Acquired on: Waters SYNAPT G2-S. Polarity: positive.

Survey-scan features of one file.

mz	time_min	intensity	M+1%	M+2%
295.1074	0.38	6.1e4	19	-
297.6702	0.38	2.0e4	17	-
521.0328	0.38	1.5e4	30	-
237.4665	0.38	9.4e3	-	-
297.6075	0.38	7.7e3	-	-
297.6926	0.38	7.2e3	-	-
316.0965	0.38	6.4e3	42	-
298.1526	0.38	6.1e3	42	-
297.5100	0.38	5.6e3	-	-
297.4753	0.38	5.6e3	-	-
237.3961	0.38	4.7e3	-	-
319.8021	0.38	4.4e3	45	-
319.6554	0.38	4.1e3	-	-
465.0354	0.38	4.0e3	-	-
327.0426	0.38	4.0e3	-	-
237.4457	0.38	3.7e3	-	-
395.0525	0.38	3.6e3	-	-
243.1124	0.38	3.6e3	-	-
319.5541	0.38	3.6e3	-	-
149.9401	0.38	3.2e3	-	-
319.4285	0.38	3.0e3	-	-
472.1417	0.38	2.9e3	-	-
298.7640	0.38	2.6e3	-	-
347.1824	0.38	2.5e3	-	-
246.8622	0.38	2.4e3	-	-
195.0913	0.38	2.4e3	-	-
139.9875	0.38	2.3e3	-	-
285.1230	0.38	2.3e3	-	-
146.0600	0.38	2.1e3	-	-
238.0861	0.38	2.1e3	-	-
369.0533	0.38	2.0e3	-	-
411.0629	0.38	1.9e3	-	-
149.0596	0.38	1.9e3	-	-
391.1805	0.38	1.9e3	-	-
692.1284	0.38	1.8e3	-	-
132.3345	0.38	1.8e3	-	-
309.1386	0.38	1.8e3	-	-
329.1145	0.38	1.8e3	-	-
373.1546	0.38	1.7e3	-	-
377.1639	0.38	1.6e3	-	-
141.9586	0.38	1.6e3	-	-
293.0912	0.38	1.6e3	-	-
298.3762	0.38	1.5e3	-	-
132.3458	0.38	1.5e3	-	-
331.0840	0.38	1.5e3	-	-
211.0861	0.38	1.5e3	-	-
151.9375	0.38	1.4e3	-	-
132.3680	0.38	1.4e3	-	-
413.0925	0.38	1.4e3	-	-
154.9901	0.38	1.2e3	-	-
249.1842	0.38	1.1e3	-	-
134.0601	0.38	1.1e3	-	-
172.9562	0.38	1.0e3	-	-
297.1236	0.40	1.2e7	21	2
237.1024	0.40	7.4e6	15	1
319.1052	0.40	6.4e6	17	2
132.0807	0.40	1.8e6	8	-
255.1128	0.40	8.1e5	14	1
219.0914	0.40	1.7e5	15	1
174.0912	0.40	1.4e5	11	1
387.1701	0.40	1.2e5	23	4
130.0651	0.40	1.2e5	-	-
397.0480	0.40	6.0e4	21	9
409.1518	0.40	5.8e4	24	4
335.0790	0.40	5.6e4	18	9
117.0571	0.40	5.3e4	16	8
315.1929	0.40	4.6e4	20	3
499.0513	0.40	4.0e4	25	4
235.0865	0.40	3.9e4	18	-
279.1124	0.40	2.6e4	19	-
124.0392	0.40	2.4e4	7	-
131.0707	0.40	2.3e4	-	-
115.0540	0.40	2.0e4	14	-
106.0286	0.40	1.6e4	-	-
261.1018	0.40	1.5e4	19	-
324.0829	0.40	1.4e4	41	-
327.1489	0.40	1.3e4	23	-
381.0753	0.40	1.3e4	20	-
403.1263	0.40	1.2e4	20	-
683.1354	0.40	1.2e4	42	46
303.1312	0.40	1.2e4	21	-
309.0320	0.40	1.1e4	22	-
693.1643	0.40	1.1e4	41	34
209.1072	0.40	9.7e3	19	-
297.7176	0.40	9.7e3	-	-
297.6038	0.40	9.2e3	43	-
297.6987	0.40	8.7e3	-	-
96.0442	0.40	8.4e3	-	-
297.5764	0.40	8.2e3	-	-
297.5552	0.40	7.9e3	35	-
380.2240	0.40	7.2e3	24	-
297.7534	0.40	7.2e3	-	-
393.1355	0.40	7.1e3	28	18
237.4001	0.40	6.8e3	-	-
251.0814	0.40	6.6e3	21	-
359.0449	0.40	6.5e3	20	53
469.1733	0.40	6.0e3	33	-
277.1798	0.40	6.0e3	28	-
319.5255	0.40	5.7e3	-	-
222.1274	0.40	5.2e3	-	-
237.4891	0.40	5.1e3	-	-
207.0916	0.40	5.0e3	-	-
447.1913	0.40	5.0e3	33	-
319.7515	0.40	4.8e3	47	-
158.0598	0.40	4.6e3	-	-
237.5056	0.40	4.4e3	-	-
218.0834	0.40	4.2e3	-	-
425.1265	0.40	4.1e3	30	-
297.6203	0.40	4.1e3	-	-
319.6885	0.40	3.8e3	-	-
319.6753	0.40	3.7e3	34	-
319.7345	0.40	3.7e3	-	-
525.2017	0.40	3.6e3	34	-
237.5811	0.40	3.6e3	-	-
319.3876	0.40	3.6e3	77	-
105.0697	0.40	3.5e3	-	-
237.4204	0.40	3.5e3	-	-
208.0985	0.40	3.5e3	-	-
283.0163	0.40	3.4e3	-	-
352.1931	0.40	3.3e3	-	-
383.1066	0.40	3.1e3	-	-
403.1655	0.40	2.9e3	-	-
339.1976	0.40	2.9e3	-	-
319.8250	0.40	2.9e3	-	-
237.4417	0.40	2.9e3	-	-
421.2513	0.40	2.9e3	-	-
177.0883	0.40	2.9e3	-	-
291.1951	0.40	2.8e3	-	-
297.7948	0.40	2.7e3	-	-
373.0456	0.40	2.7e3	-	-
156.0804	0.40	2.7e3	-	-
428.0665	0.40	2.5e3	-	-
365.0991	0.40	2.5e3	-	-
205.1224	0.40	2.4e3	-	-
345.1596	0.40	2.4e3	-	-
237.3839	0.40	2.4e3	-	-
385.1022	0.40	2.4e3	-	-
396.0523	0.40	2.4e3	-	-
319.6232	0.40	2.4e3	-	-
320.0823	0.40	2.4e3	-	-
307.1045	0.40	2.3e3	-	-
298.6862	0.40	2.3e3	-	-
635.3148	0.40	2.1e3	-	-
132.3246	0.40	2.1e3	-	-
319.4721	0.40	2.1e3	-	-
319.7755	0.40	2.0e3	-	-
377.1102	0.40	2.0e3	-	-
331.1874	0.40	1.9e3	-	-
273.1229	0.40	1.9e3	-	-
292.2019	0.40	1.9e3	-	-
319.7082	0.40	1.9e3	-	-
237.4518	0.40	1.8e3	-	-
223.1303	0.40	1.7e3	-	-
319.5471	0.40	1.7e3	-	-
398.2345	0.40	1.7e3	-	-
425.1475	0.40	1.7e3	-	-
236.8332	0.40	1.7e3	-	-
393.2198	0.40	1.7e3	-	-
449.0633	0.40	1.6e3	-	-
415.2116	0.40	1.5e3	-	-
298.0462	0.40	1.5e3	-	-
191.0720	0.40	1.5e3	-	-
205.0758	0.40	1.5e3	-	-
155.9745	0.40	1.4e3	-	-
132.3601	0.40	1.4e3	-	-
162.0547	0.40	1.4e3	-	-
419.1005	0.40	1.4e3	-	-
298.2787	0.40	1.4e3	-	-
319.4078	0.40	1.3e3	-	-
313.1176	0.40	1.3e3	-	-
97.9687	0.40	1.2e3	-	-
298.7268	0.40	1.2e3	-	-
238.1473	0.40	1.2e3	-	-
193.9298	0.40	1.2e3	-	-
302.1303	0.40	1.2e3	-	-
325.1332	0.40	1.1e3	-	-
333.1206	0.40	1.1e3	-	-
103.0541	0.40	1.1e3	-	-
163.1117	0.40	1.0e3	-	-
339.1335	0.40	1.0e3	-	-
220.1120	0.40	9.7e2	-	-
141.9831	0.40	9.1e2	-	-
297.5284	0.41	1.4e4	-	-
297.5950	0.41	9.4e3	18	-
299.2942	0.41	8.4e3	20	-
237.5753	0.41	7.2e3	-	-
271.2626	0.41	4.9e3	-	-
297.6311	0.41	4.6e3	32	-
381.1440	0.41	4.4e3	29	-
615.3370	0.41	4.4e3	44	30
319.7635	0.41	4.1e3	-	-
319.7413	0.41	4.1e3	-	-
237.6082	0.41	3.9e3	-	-
439.0307	0.41	3.7e3	-	-
237.5901	0.41	3.4e3	-	-
337.1157	0.41	3.3e3	-	-
319.6691	0.41	3.0e3	-	-
319.3981	0.41	2.5e3	41	-
442.1699	0.41	2.5e3	-	-
311.1386	0.41	2.3e3	-	-
